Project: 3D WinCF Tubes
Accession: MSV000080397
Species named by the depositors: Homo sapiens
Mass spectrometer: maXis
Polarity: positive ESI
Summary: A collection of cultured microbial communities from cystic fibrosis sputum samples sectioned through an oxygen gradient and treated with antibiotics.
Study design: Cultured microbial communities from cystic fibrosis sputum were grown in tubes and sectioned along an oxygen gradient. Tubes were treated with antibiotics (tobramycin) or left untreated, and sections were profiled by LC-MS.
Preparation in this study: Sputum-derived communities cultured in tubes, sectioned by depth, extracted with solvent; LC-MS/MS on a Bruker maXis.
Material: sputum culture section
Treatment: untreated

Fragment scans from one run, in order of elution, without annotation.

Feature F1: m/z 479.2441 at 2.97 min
(86.0613 23),
(98.0639 19),
(116.0696 49),
(117.0734 30),
(127.0880 17),
(129.1006 17),
(155.0831 19),
(171.0780 26),
(173.0921 30),
(179.1374 26),
(183.1533 32),
(246.1404 21),
(251.1146 54),
(252.1521 17),
(268.1367 24),
(286.1399 100),
(287.1441 42),
(308.1326 20),
(314.9734 19),
(320.1465 18),
(353.2183 20),
(359.1757 17),
(362.1430 17),
(381.1764 24),
(381.2074 27),
(383.1952 39),
(405.1823 25),
(441.2554 18)

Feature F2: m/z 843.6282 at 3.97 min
(80.9446 22),
(129.0983 14),
(162.0481 17),
(186.9988 15),
(229.1546 14),
(230.0815 20),
(316.0467 16),
(361.1789 18),
(433.2123 17),
(448.7825 17),
(485.4488 18),
(498.9258 13),
(560.2358 16),
(586.6438 17),
(618.4260 14),
(636.7215 14),
(659.7233 20),
(687.3534 16),
(710.2162 20),
(717.7267 16),
(727.3072 15),
(740.2358 14),
(751.2610 16),
(763.3505 15),
(833.3571 17),
(840.1422 14),
(841.6987 20),
(843.6259 100)

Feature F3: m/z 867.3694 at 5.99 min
(177.0496 10),
(200.0945 7),
(254.9343 9),
(270.6977 8),
(409.1812 7),
(419.1776 7),
(434.8315 7),
(438.1996 11),
(448.9509 7),
(451.3160 9),
(453.1676 100),
(454.1682 25),
(454.2329 7),
(455.1717 11),
(457.1678 7),
(466.0555 7),
(469.0514 7),
(479.2058 9),
(481.1573 7),
(482.2960 7),
(523.2089 7),
(562.7416 8),
(603.5283 7),
(632.4999 7),
(682.0736 8),
(704.9811 7),
(732.1077 7),
(777.9796 8)

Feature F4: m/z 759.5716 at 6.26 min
(104.1070 8),
(124.9980 14),
(141.0654 9),
(174.8791 8),
(184.0721 100),
(184.1092 9),
(185.0759 8),
(221.0354 7),
(231.1708 7),
(252.8908 7),
(264.1729 11),
(329.9283 9),
(340.2844 8),
(427.2946 9),
(427.7262 8),
(443.0435 7),
(496.7383 7),
(502.3586 10),
(502.7686 7),
(502.9246 8),
(504.1825 7),
(523.4764 8),
(536.3346 8),
(575.9980 8),
(614.2892 7),
(618.5386 7),
(641.1119 8),
(664.8634 9)

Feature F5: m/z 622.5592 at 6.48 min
(104.1051 8),
(145.0839 12),
(176.0679 10),
(184.0770 8),
(192.8860 9),
(206.9657 12),
(214.1188 10),
(300.2886 8),
(304.1209 10),
(317.9931 7),
(322.2724 100),
(322.3177 20),
(323.2747 32),
(323.3147 8),
(324.2805 17),
(341.2498 9),
(346.8728 8),
(360.1517 7),
(368.9762 9),
(383.9910 9),
(446.9605 7),
(447.3052 8),
(472.0220 7),
(476.1165 7),
(479.9368 10),
(498.8365 7),
(515.1553 8),
(519.0654 8)

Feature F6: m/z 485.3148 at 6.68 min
(112.0834 17),
(120.0819 12),
(164.0249 12),
(183.0317 11),
(186.0670 11),
(202.1548 16),
(209.1215 18),
(218.1220 11),
(225.1534 18),
(226.1089 12),
(238.9020 12),
(242.1484 20),
(250.1698 11),
(257.9482 18),
(313.2743 12),
(319.1847 13),
(341.2896 12),
(347.9911 11),
(353.2581 12),
(359.2122 13),
(359.3141 14),
(364.8555 13),
(365.1411 13),
(374.0138 16),
(385.1793 13),
(392.2707 13),
(420.1743 12),
(485.3175 100)

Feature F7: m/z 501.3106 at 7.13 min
(141.0584 7),
(153.0832 13),
(175.1290 8),
(196.0709 9),
(213.0612 8),
(242.1500 10),
(242.2910 10),
(268.2988 9),
(298.2698 8),
(304.2318 13),
(306.1209 10),
(329.1195 9),
(330.1249 15),
(335.1738 9),
(335.2102 7),
(362.2597 9),
(364.2510 8),
(371.0562 8),
(385.1927 21),
(386.1893 8),
(399.3369 9),
(400.8319 8),
(413.2239 8),
(443.0228 10),
(483.3017 100),
(484.2488 10),
(484.3034 18),
(485.3056 13)

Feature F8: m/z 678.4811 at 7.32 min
(126.0535 18),
(133.0836 18),
(133.9838 24),
(153.0930 20),
(163.1124 18),
(177.1133 27),
(184.0730 100),
(201.0740 18),
(209.1217 16),
(210.1233 22),
(216.1216 18),
(220.9498 16),
(222.1392 17),
(247.2072 27),
(247.2389 21),
(266.9232 16),
(318.2440 14),
(327.2834 14),
(334.3736 14),
(335.2538 14),
(403.2312 18),
(517.1810 19),
(520.2750 16),
(526.2972 25),
(537.4310 17),
(548.2872 15),
(661.4559 15),
(678.4813 21)

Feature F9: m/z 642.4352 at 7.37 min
(89.0579 9),
(133.0908 23),
(140.0664 11),
(177.1131 10),
(184.0703 17),
(186.0867 10),
(190.1846 10),
(259.1220 10),
(265.2731 12),
(301.1414 76),
(304.3467 9),
(340.7877 11),
(341.3058 9),
(364.2822 100),
(365.2136 9),
(365.2478 10),
(365.2859 36),
(366.2942 9),
(394.2848 9),
(431.2039 11),
(459.2765 22),
(465.2309 9),
(526.2989 15),
(527.2958 18),
(527.3277 9),
(639.4097 28),
(639.4513 10),
(640.4074 12)

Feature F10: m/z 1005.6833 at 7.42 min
(104.1030 14),
(184.0715 22),
(413.2602 11),
(459.2309 11),
(506.3725 15),
(506.8464 14),
(521.2005 14),
(524.3694 100),
(525.3775 35),
(526.2852 11),
(526.3448 10),
(527.2892 14),
(546.3497 44),
(554.7904 13),
(662.2317 12),
(684.6710 11),
(708.2935 13),
(714.3640 15),
(725.5546 11),
(827.0726 14),
(857.4455 10),
(911.4194 14),
(913.4369 12),
(936.5860 11),
(957.0952 13),
(964.9152 11),
(987.4913 12),
(1003.5257 12)

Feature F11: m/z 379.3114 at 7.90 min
(151.0484 6),
(155.0719 6),
(168.0439 5),
(173.1326 6),
(175.0049 7),
(182.0857 27),
(184.0821 8),
(194.9869 4),
(195.0911 12),
(196.1016 9),
(197.0994 5),
(203.1311 4),
(225.1475 8),
(234.1482 6),
(234.2790 9),
(238.9513 4),
(239.7509 6),
(246.1771 7),
(251.7444 5),
(304.7136 4),
(320.3045 7),
(324.2299 6),
(332.1814 7),
(334.3515 5),
(347.1389 4),
(362.3653 7),
(377.3467 3),
(379.3119 100)

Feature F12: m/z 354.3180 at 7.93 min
(82.0658 10),
(86.0925 15),
(96.0758 12),
(98.9892 11),
(104.1091 16),
(109.1046 25),
(110.0723 13),
(110.0952 10),
(117.0732 12),
(124.9974 45),
(125.0797 7),
(126.0066 14),
(184.0729 100),
(185.0004 5),
(185.0758 12),
(185.9507 8),
(224.1049 6),
(230.1354 8),
(252.8687 6),
(264.2695 21),
(265.2740 12),
(267.1668 9),
(280.2951 8),
(323.1751 11)

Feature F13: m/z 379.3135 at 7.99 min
(98.9793 9),
(112.1131 15),
(118.9216 12),
(126.1451 5),
(136.9314 19),
(147.0491 8),
(154.9433 9),
(161.0070 10),
(161.8531 10),
(161.8961 5),
(182.0810 28),
(182.1160 12),
(183.0885 7),
(184.0823 12),
(191.8052 7),
(192.0586 8),
(195.0981 6),
(196.0934 7),
(239.1175 13),
(251.2025 8),
(301.0779 8),
(326.3025 5),
(379.3132 100)

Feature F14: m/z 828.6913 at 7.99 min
(139.1080 10),
(144.1611 11),
(184.0727 100),
(185.0731 26),
(201.1333 11),
(204.0839 10),
(248.2371 12),
(264.2670 22),
(265.2663 11),
(366.3917 11),
(368.1898 11),
(486.8815 10),
(551.4985 11),
(618.6348 12),
(630.6252 34),
(631.6231 13),
(632.6409 10),
(643.5223 11),
(645.4771 19),
(648.6287 22),
(671.7293 12),
(687.6415 10),
(688.6580 12),
(725.5276 10),
(772.4606 11),
(789.4481 10),
(810.6732 13),
(812.6895 10)

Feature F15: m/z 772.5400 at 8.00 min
(85.0975 9),
(95.0808 7),
(99.0743 9),
(109.1026 7),
(111.1176 7),
(123.1137 9),
(149.1295 7),
(167.9745 7),
(176.9912 7),
(177.1208 7),
(184.0723 100),
(185.0756 8),
(195.0013 27),
(204.0447 7),
(216.1217 7),
(233.0213 8),
(265.2598 7),
(313.2711 16),
(315.1141 7),
(327.2655 8),
(339.2916 7),
(368.3615 8),
(577.5179 12),
(627.5330 16),
(629.5405 9),
(630.5059 11),
(740.5432 7),
(772.5438 11)

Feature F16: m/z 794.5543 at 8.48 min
(82.0715 17),
(146.9851 17),
(184.0738 69),
(192.0045 17),
(198.9779 18),
(277.2231 24),
(341.3078 19),
(385.2672 20),
(496.3882 17),
(496.4168 17),
(535.4347 100),
(536.4359 45),
(543.3826 16),
(606.5489 16),
(611.4857 21),
(613.4792 33),
(617.5096 41),
(635.5214 26),
(649.5043 19),
(651.5425 17),
(652.5472 22),
(655.5763 17),
(658.4468 17),
(725.5719 18),
(735.4468 23),
(737.4534 18),
(758.5609 27),
(791.5265 21)

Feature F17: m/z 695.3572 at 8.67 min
(85.1029 16),
(109.1031 13),
(138.1414 11),
(184.0758 33),
(208.0392 11),
(221.2274 14),
(239.2402 14),
(240.2436 11),
(243.1084 14),
(266.2673 11),
(279.2342 14),
(283.2814 14),
(313.2781 13),
(314.2815 17),
(337.0321 12),
(338.0145 12),
(458.3491 13),
(509.4001 11),
(525.1943 13),
(549.5163 12),
(550.5028 15),
(551.5038 100),
(552.5110 32),
(553.5073 20),
(581.2481 23),
(582.2431 23),
(637.3051 45),
(659.2856 23)

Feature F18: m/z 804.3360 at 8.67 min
(120.9199 6),
(139.0867 6),
(146.9833 17),
(148.0946 6),
(152.0788 7),
(157.9317 8),
(165.1037 6),
(165.1395 7),
(166.0604 8),
(167.0408 7),
(168.0377 21),
(173.0123 6),
(184.0731 100),
(185.0750 14),
(204.0892 6),
(226.1150 6),
(618.5531 11),
(621.4902 8),
(625.5235 8),
(643.5600 7),
(659.2859 38),
(660.2858 10),
(661.2986 9),
(661.6100 18),
(745.4783 12),
(746.4851 10),
(749.5192 8),
(802.5237 10)

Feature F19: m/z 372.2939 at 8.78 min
(79.0526 16),
(81.0661 12),
(86.9931 26),
(88.0209 14),
(102.9945 13),
(103.0933 14),
(109.1066 19),
(110.0967 15),
(116.0519 41),
(121.0162 17),
(123.1158 14),
(144.0894 17),
(212.1539 15),
(217.1135 15),
(268.3015 100),
(269.3018 16),
(270.3148 19),
(279.2975 16),
(280.2984 21),
(283.2445 17),
(283.2731 16),
(284.2561 16),
(292.2886 15),
(309.2681 23),
(311.2994 32),
(326.2901 51),
(327.2875 20),
(372.2958 35)

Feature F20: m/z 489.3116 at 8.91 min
(93.0657 8),
(110.0721 8),
(119.9968 10),
(153.0522 11),
(157.0783 12),
(164.0986 9),
(166.0294 12),
(177.1283 10),
(185.0536 9),
(193.1037 11),
(200.0685 11),
(201.0542 8),
(209.1385 11),
(234.1601 8),
(236.9701 9),
(279.1638 9),
(336.2256 10),
(348.1207 9),
(363.1713 10),
(379.3414 8),
(392.3082 10),
(415.1203 8),
(421.3197 10),
(430.2039 11),
(446.3544 10),
(473.4211 13),
(486.3892 11),
(489.3128 100)

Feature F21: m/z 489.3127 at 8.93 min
(176.0692 5),
(184.0686 3),
(196.1433 4),
(201.0484 3),
(204.1779 3),
(211.1848 3),
(222.0590 4),
(226.1448 4),
(231.1616 5),
(255.1210 3),
(265.1526 4),
(265.2756 4),
(288.1433 4),
(307.1084 5),
(325.1790 4),
(338.2849 5),
(344.1514 4),
(347.0425 3),
(370.2175 4),
(386.3819 5),
(402.9434 5),
(421.3160 4),
(442.5245 4),
(454.3276 5),
(480.3062 3),
(487.3055 3),
(487.3350 4),
(489.3134 100)

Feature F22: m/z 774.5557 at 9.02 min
(74.9655 6),
(86.0574 6),
(104.0765 5),
(164.0107 6),
(184.0738 100),
(185.0756 15),
(186.0763 6),
(195.0052 22),
(206.1454 5),
(247.2011 9),
(260.2136 5),
(265.2519 5),
(277.2115 5),
(339.2903 7),
(356.2984 5),
(489.3204 5),
(521.2134 5),
(577.5247 17),
(589.4981 6),
(591.5311 6),
(605.5551 6),
(617.5040 7),
(633.5166 7),
(712.4803 6),
(712.6479 5),
(757.5487 6),
(758.4955 5),
(774.5502 10)

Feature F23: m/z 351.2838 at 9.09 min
(102.9318 10),
(105.1113 14),
(107.0502 10),
(111.1174 10),
(123.1134 13),
(124.9988 13),
(147.0175 9),
(148.0896 12),
(150.0215 10),
(150.1433 9),
(151.1510 10),
(161.0975 12),
(176.0717 9),
(184.0734 100),
(185.0858 9),
(213.1102 12),
(214.1096 9),
(215.1784 9),
(219.1036 9),
(264.2663 31),
(265.2735 28),
(272.1510 10),
(296.3327 11),
(306.1795 9),
(310.3152 8),
(313.2882 12),
(349.1787 9),
(349.2158 8)

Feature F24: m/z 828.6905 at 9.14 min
(86.0947 4),
(115.0812 5),
(124.9935 5),
(146.9821 5),
(184.0728 100),
(206.0625 4),
(228.1640 4),
(252.2681 11),
(264.2686 14),
(282.2857 5),
(551.5042 5),
(552.5115 7),
(618.6242 9),
(626.4781 4),
(630.6152 10),
(630.6610 6),
(631.6176 8),
(641.5047 8),
(647.4982 6),
(648.5038 6),
(648.6295 6),
(649.5066 6),
(669.5144 5),
(762.5025 10),
(773.5057 8),
(810.6762 9),
(825.5871 7),
(826.5823 5)

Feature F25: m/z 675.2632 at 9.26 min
(87.0413 14),
(115.0685 15),
(155.0126 16),
(165.1600 17),
(166.0861 15),
(188.1392 20),
(197.1079 16),
(211.2081 15),
(215.1408 19),
(245.2238 14),
(285.2993 19),
(320.1802 14),
(325.2742 29),
(338.2340 19),
(339.2804 18),
(348.2215 22),
(350.2361 17),
(376.2624 18),
(379.2724 14),
(404.3816 16),
(465.7930 18),
(533.4902 26),
(535.4712 58),
(538.4913 15),
(575.4948 18),
(578.5341 15),
(655.2960 16),
(675.2652 100)

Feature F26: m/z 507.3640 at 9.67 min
(85.0222 14),
(127.1470 12),
(132.1011 13),
(133.0831 12),
(146.0958 12),
(153.1223 11),
(161.1126 12),
(163.0385 12),
(174.1541 14),
(177.1096 24),
(184.0685 11),
(237.9718 12),
(245.1892 12),
(245.2577 15),
(254.2590 14),
(265.2732 22),
(283.1740 16),
(297.3087 13),
(305.0569 12),
(325.2577 13),
(370.1484 17),
(377.1803 11),
(409.3891 12),
(459.4899 11),
(463.3453 14),
(480.4191 11),
(505.3924 14),
(507.3677 100)

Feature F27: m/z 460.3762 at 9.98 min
(101.0627 11),
(139.0749 9),
(141.0063 10),
(146.0766 11),
(154.0830 14),
(158.0815 11),
(178.0662 7),
(184.0712 11),
(270.9848 6),
(296.6956 15),
(304.2590 9),
(306.2421 10),
(316.9759 11),
(336.3206 10),
(355.2110 8),
(387.2379 7),
(394.3782 9),
(399.2965 8),
(402.8356 10),
(418.3294 53),
(419.3319 22),
(420.3372 10),
(457.2813 13),
(457.3110 6),
(457.3535 8),
(458.3659 13),
(458.4340 17),
(460.3734 100)

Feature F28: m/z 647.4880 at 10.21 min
(117.0709 13),
(120.0884 14),
(132.1126 11),
(139.8144 18),
(142.9391 12),
(157.1233 13),
(164.9185 17),
(184.0718 48),
(210.0309 16),
(217.0957 14),
(229.1380 13),
(245.1427 13),
(255.2321 12),
(258.1302 13),
(262.2538 11),
(264.2664 13),
(266.2900 23),
(299.3071 13),
(335.2204 11),
(337.2729 12),
(358.3501 16),
(368.3801 13),
(384.3838 13),
(392.2377 13),
(627.3745 12),
(643.6170 13),
(645.4988 25),
(647.4894 100)

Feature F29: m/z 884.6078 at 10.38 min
(123.0806 8),
(183.9529 8),
(184.0734 31),
(204.1328 7),
(283.0188 9),
(284.0685 8),
(291.2328 7),
(305.9797 35),
(306.9862 9),
(307.9740 8),
(309.1857 11),
(362.2976 8),
(537.1225 9),
(589.4824 7),
(603.5262 9),
(729.5812 7),
(778.5555 9),
(809.4512 8),
(827.5931 6),
(865.0939 7),
(869.8480 7),
(880.4587 9),
(880.6749 8),
(881.4827 9),
(882.5305 9),
(882.6226 7),
(882.6758 9),
(884.6070 100)

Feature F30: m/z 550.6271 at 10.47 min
(85.0985 12),
(105.0622 12),
(109.0959 14),
(138.0894 16),
(149.1290 10),
(184.0708 11),
(197.1352 11),
(219.8748 13),
(224.2321 11),
(244.2217 12),
(252.2960 17),
(260.1649 14),
(268.2815 17),
(271.2428 12),
(279.2268 13),
(280.2595 12),
(288.1898 10),
(310.2760 11),
(322.1527 12),
(323.2597 12),
(327.1888 12),
(348.3316 12),
(350.3044 13),
(376.3809 11),
(397.2407 10),
(443.7034 11),
(548.3458 10),
(550.6258 100)

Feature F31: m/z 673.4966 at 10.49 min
(113.0641 12),
(123.1178 11),
(131.0840 10),
(145.0715 11),
(145.0883 10),
(175.1549 15),
(191.0649 10),
(202.1433 12),
(203.1535 12),
(263.2363 12),
(289.2509 10),
(312.2896 11),
(325.2859 11),
(326.2263 11),
(331.2324 12),
(335.2193 28),
(337.2652 11),
(340.2984 10),
(353.3213 11),
(354.3009 11),
(392.2491 13),
(462.3976 10),
(467.4109 10),
(617.5161 13),
(628.5195 10),
(653.2169 13),
(671.4708 18),
(673.5036 100)

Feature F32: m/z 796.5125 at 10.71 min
(86.0981 15),
(93.0295 16),
(119.8491 16),
(133.0903 21),
(139.0752 16),
(146.9832 20),
(165.0110 18),
(184.0738 71),
(185.0708 16),
(200.1281 17),
(245.1991 20),
(260.1916 20),
(311.2094 21),
(479.3371 17),
(604.5488 16),
(611.4683 20),
(652.5278 18),
(667.5026 16),
(725.5599 37),
(726.5556 18),
(736.4643 17),
(738.5560 100),
(739.5604 30),
(739.7808 17),
(740.5552 21),
(793.4949 28),
(794.4764 22),
(794.5358 27)

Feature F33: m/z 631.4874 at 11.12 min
(99.0760 20),
(144.0724 18),
(163.1552 23),
(176.1032 18),
(177.1124 18),
(183.1391 16),
(190.9027 16),
(205.1104 17),
(226.9523 17),
(252.2300 17),
(263.2007 20),
(301.2094 19),
(313.2950 16),
(375.2561 16),
(429.2931 16),
(481.2601 16),
(495.0506 16),
(570.4901 22),
(576.3594 16),
(586.5307 18),
(595.3690 16),
(612.4910 17),
(612.5549 17),
(616.5366 20),
(621.4229 18),
(624.8220 17),
(629.4781 49),
(631.4940 100)

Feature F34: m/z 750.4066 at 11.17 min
(117.0883 9),
(120.9681 8),
(126.0670 7),
(164.0101 9),
(185.0797 6),
(233.1732 7),
(257.2276 7),
(354.2907 7),
(363.3427 7),
(570.5441 6),
(577.5098 10),
(605.5542 17),
(606.5608 8),
(608.4849 7),
(610.5756 6),
(613.5032 7),
(668.2327 8),
(669.2355 7),
(694.5007 7),
(703.4666 7),
(709.3829 100),
(710.3833 59),
(711.3854 45),
(712.3831 7),
(746.5306 11),
(746.5818 10),
(747.4723 7),
(750.4009 9)

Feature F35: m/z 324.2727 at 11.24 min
(99.0126 10),
(112.0171 10),
(113.0218 7),
(125.0397 8),
(125.1286 9),
(127.0214 9),
(132.0781 7),
(140.0517 9),
(145.9611 8),
(168.0822 10),
(211.8842 11),
(217.1070 6),
(228.1307 10),
(239.1251 10),
(240.1230 6),
(253.1428 9),
(265.2072 7),
(268.1808 5),
(273.0237 7),
(279.1274 6),
(281.1470 5),
(286.1823 5),
(322.2440 6),
(324.2719 100)

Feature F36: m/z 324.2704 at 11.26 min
(99.0111 31),
(100.0178 7),
(101.0083 3),
(112.0232 17),
(120.0770 4),
(131.0583 6),
(145.0878 4),
(163.0912 6),
(168.0840 6),
(170.9286 4),
(179.1813 7),
(181.1023 6),
(203.1330 6),
(211.1087 5),
(213.0164 6),
(213.1325 7),
(222.1024 5),
(227.1253 4),
(240.1315 5),
(266.2012 4),
(283.1495 4),
(286.1008 8),
(324.2711 100)

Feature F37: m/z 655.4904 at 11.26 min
(93.0673 11),
(112.0850 9),
(129.0928 9),
(157.1176 7),
(169.1943 7),
(177.1621 9),
(210.1134 9),
(226.9448 9),
(255.2341 8),
(261.2170 7),
(265.2711 7),
(276.2413 8),
(297.2733 7),
(310.2088 7),
(317.2022 8),
(319.2259 7),
(336.2536 8),
(339.1321 8),
(339.2888 9),
(351.2418 8),
(481.4155 8),
(514.5341 7),
(560.3635 7),
(589.4745 7),
(590.4927 7),
(653.4708 9),
(653.9717 9),
(655.4904 100)

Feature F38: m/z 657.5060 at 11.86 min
(163.1502 18),
(184.0711 10),
(191.1776 11),
(227.1951 11),
(251.2397 13),
(252.2458 10),
(265.2664 14),
(271.2367 15),
(272.8498 13),
(283.1807 11),
(290.8759 17),
(292.8593 10),
(306.0993 12),
(319.2237 17),
(321.2356 13),
(337.2770 10),
(339.2823 10),
(361.2720 11),
(377.2729 14),
(421.4115 11),
(440.3355 12),
(488.7023 11),
(569.3466 10),
(601.5312 14),
(609.3074 10),
(618.4534 10),
(640.5672 11),
(657.5055 100)

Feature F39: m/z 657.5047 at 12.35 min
(160.1299 9),
(167.1454 12),
(170.0310 9),
(177.1095 10),
(199.1977 8),
(252.2646 10),
(252.8775 9),
(264.2730 11),
(264.7962 9),
(267.8651 11),
(285.0535 12),
(291.1979 14),
(301.2459 9),
(317.2037 9),
(318.2152 8),
(321.1868 12),
(330.8596 10),
(338.2733 14),
(339.2909 10),
(354.2670 12),
(495.4388 11),
(518.5385 9),
(587.4579 11),
(597.3688 12),
(597.5292 9),
(619.5212 11),
(619.5559 10),
(657.5044 100)

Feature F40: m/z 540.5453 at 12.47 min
(85.0807 11),
(95.0979 13),
(99.0462 9),
(107.0850 9),
(113.0936 9),
(132.9889 15),
(135.0000 9),
(136.0461 12),
(156.9809 11),
(163.0013 14),
(218.0716 10),
(252.2710 10),
(252.3118 11),
(253.2695 9),
(264.2665 100),
(265.2712 29),
(266.2926 9),
(266.9775 13),
(267.1677 9),
(281.3268 9),
(282.2781 42),
(283.2171 9),
(283.2804 13),
(292.0974 9),
(311.3134 11),
(349.1706 9),
(521.2849 9),
(540.5481 14)

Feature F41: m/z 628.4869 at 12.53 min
(90.0602 8),
(109.0980 7),
(131.1043 7),
(143.0885 7),
(190.9053 6),
(198.1189 6),
(213.1533 8),
(234.1750 5),
(250.9811 6),
(252.2708 6),
(283.2673 8),
(283.3443 6),
(301.2251 7),
(313.2643 5),
(406.2292 7),
(439.3053 6),
(451.2303 5),
(519.3080 6),
(560.4307 7),
(560.5016 100),
(560.5833 5),
(561.3337 6),
(561.5002 49),
(561.5813 7),
(562.5057 13),
(569.5737 6),
(624.5779 5),
(626.6414 8)

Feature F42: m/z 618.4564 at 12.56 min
(80.9474 10),
(112.0743 8),
(177.0719 10),
(177.1750 9),
(190.0157 8),
(191.1024 9),
(195.9695 9),
(242.1902 12),
(242.2830 8),
(254.2914 9),
(337.2708 9),
(338.3047 11),
(366.9561 8),
(369.6914 10),
(404.0390 7),
(407.9522 8),
(460.3486 7),
(483.0255 8),
(492.5745 11),
(527.4553 8),
(554.5616 8),
(560.4978 100),
(560.5650 25),
(561.5001 34),
(562.4963 9),
(615.5704 18),
(616.5850 10),
(616.6356 8)

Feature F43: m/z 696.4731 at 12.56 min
(87.0417 8),
(126.0080 8),
(156.1098 7),
(157.1198 7),
(163.0935 8),
(171.2013 9),
(179.1385 9),
(197.1121 6),
(203.1270 13),
(245.7266 6),
(245.9448 8),
(320.2384 7),
(339.3183 6),
(369.3972 7),
(394.3878 8),
(397.1956 8),
(397.2511 6),
(514.4567 7),
(549.3823 7),
(552.5178 6),
(560.4989 100),
(561.5039 67),
(562.5087 12),
(564.5018 6),
(577.5264 8),
(692.4119 6),
(693.4268 7),
(694.6210 9)

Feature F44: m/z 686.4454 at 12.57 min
(133.0849 10),
(164.0075 10),
(177.0877 9),
(205.0951 11),
(238.2282 10),
(251.2321 11),
(265.1639 9),
(273.1670 14),
(403.2283 9),
(413.3218 11),
(415.8759 9),
(479.4410 13),
(508.3834 11),
(521.4553 12),
(538.4921 11),
(539.2074 9),
(545.4430 13),
(546.4555 11),
(546.6368 9),
(560.2780 9),
(560.4996 100),
(561.5015 29),
(562.5044 45),
(618.5195 10),
(619.5325 12),
(620.5245 10),
(684.5498 12),
(686.4400 9)

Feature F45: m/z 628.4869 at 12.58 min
(79.0539 4),
(157.1224 3),
(213.1439 5),
(213.1816 3),
(264.2609 3),
(270.3097 3),
(313.2739 6),
(314.2773 3),
(560.4979 100),
(561.5005 35),
(562.5032 11),
(563.5040 5),
(575.4983 5)

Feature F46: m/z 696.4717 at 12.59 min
(120.9629 8),
(127.0882 7),
(157.0028 6),
(166.0901 8),
(175.1441 7),
(180.0764 6),
(183.0818 7),
(259.1711 7),
(264.2730 6),
(304.2635 6),
(313.2761 7),
(322.2516 6),
(341.1922 6),
(348.3268 7),
(371.2451 6),
(379.2545 6),
(399.2705 9),
(419.8542 7),
(502.5069 7),
(526.3879 8),
(560.3253 11),
(560.4984 100),
(561.5008 51),
(561.6091 15),
(562.5054 13),
(595.1677 7),
(599.4791 8),
(639.4804 8)

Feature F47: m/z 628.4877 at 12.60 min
(559.7595 3),
(560.5005 100),
(561.5034 41),
(562.5064 10)

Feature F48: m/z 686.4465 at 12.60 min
(85.1008 7),
(123.1131 6),
(132.0962 7),
(148.0475 5),
(149.0827 6),
(161.1021 7),
(237.2236 5),
(239.2394 5),
(311.2535 7),
(318.1546 5),
(339.2973 6),
(341.1930 6),
(424.4050 5),
(449.4395 5),
(548.4677 7),
(557.3333 5),
(560.4995 100),
(560.5827 6),
(561.5044 27),
(561.5554 7),
(561.6308 6),
(562.5032 10),
(571.5103 5),
(641.4240 6),
(668.5460 5),
(682.5942 5),
(683.5086 5),
(684.5952 5)

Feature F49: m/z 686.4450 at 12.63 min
(87.0391 12),
(118.0706 8),
(149.0123 7),
(208.0871 9),
(239.2331 9),
(253.7787 11),
(270.2775 7),
(370.3462 10),
(372.1809 8),
(382.3080 7),
(409.2310 7),
(416.2539 7),
(483.0486 7),
(496.4392 8),
(538.5765 8),
(542.4818 7),
(547.4796 10),
(549.5001 9),
(560.4972 100),
(561.5006 44),
(561.6635 8),
(562.5128 13),
(563.5070 10),
(619.5266 12),
(669.4918 8),
(682.6094 9),
(683.4635 11),
(684.5779 9)

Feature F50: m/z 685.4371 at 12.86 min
(83.0833 6),
(120.9639 8),
(121.1039 7),
(148.0901 7),
(151.1661 8),
(164.0090 10),
(226.9473 9),
(270.2891 7),
(314.9628 8),
(342.0364 8),
(424.9114 9),
(495.2623 7),
(496.2785 7),
(521.4691 8),
(522.4578 8),
(527.3459 8),
(551.3426 7),
(560.5041 29),
(561.5034 11),
(561.6295 10),
(571.4805 8),
(609.4127 10),
(617.5174 10),
(635.5684 7),
(665.4623 14),
(683.4503 7),
(683.5975 7),
(685.4404 100)

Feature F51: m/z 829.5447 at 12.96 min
(107.0727 4),
(111.0921 5),
(124.0862 17),
(125.0930 6),
(126.0643 4),
(158.9698 5),
(164.1150 13),
(164.1393 6),
(165.1127 44),
(166.0980 100),
(167.1027 10),
(167.1322 5),
(168.0719 5),
(168.1099 7),
(169.0980 5),
(170.1178 8),
(170.1590 4),
(184.0667 4),
(215.1257 6),
(216.9313 5),
(264.2647 4),
(649.5021 6),
(686.4375 6),
(760.4821 7),
(761.4909 8),
(762.5100 7),
(768.5240 4),
(773.5027 4)

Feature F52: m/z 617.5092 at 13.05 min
(132.9886 11),
(133.0869 11),
(183.0631 10),
(217.0419 11),
(220.9190 13),
(227.2032 10),
(252.2607 11),
(258.9153 10),
(284.9721 8),
(320.0433 7),
(360.0174 8),
(361.1725 10),
(367.8444 8),
(399.2629 11),
(419.1096 12),
(474.4536 7),
(554.5530 9),
(559.5121 8),
(573.3469 14),
(581.4416 10),
(598.5872 10),
(611.5889 8),
(614.5519 8),
(614.5959 8),
(615.1927 11),
(615.5760 100),
(615.6336 18),
(617.5057 38)

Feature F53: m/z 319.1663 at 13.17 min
(79.9600 11),
(123.0759 13),
(124.0880 13),
(166.0858 9),
(181.1324 13),
(195.0894 12),
(196.0818 9),
(197.1048 11),
(212.0869 13),
(212.1101 18),
(213.1132 37),
(214.1095 12),
(218.1482 14),
(222.1358 9),
(231.1674 12),
(235.2169 9),
(236.1094 12),
(237.1114 12),
(238.1130 30),
(239.1108 11),
(244.1475 14),
(260.1140 8),
(261.1092 9),
(267.1273 9),
(278.1430 23),
(287.1148 10),
(289.1360 11),
(319.1670 100)

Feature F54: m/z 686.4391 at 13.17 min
(83.0831 20),
(95.0806 21),
(97.0935 24),
(109.1023 26),
(120.9618 34),
(124.0836 24),
(164.0099 21),
(183.0934 30),
(184.8919 34),
(205.0991 21),
(217.1892 21),
(223.2037 20),
(313.2705 20),
(327.2863 26),
(341.0213 21),
(401.2968 22),
(415.2216 20),
(422.9780 21),
(448.3178 22),
(472.8115 21),
(521.4717 37),
(547.4752 59),
(548.4805 30),
(549.4825 51),
(594.2881 21),
(617.5173 39),
(618.5305 29),
(686.4358 100)
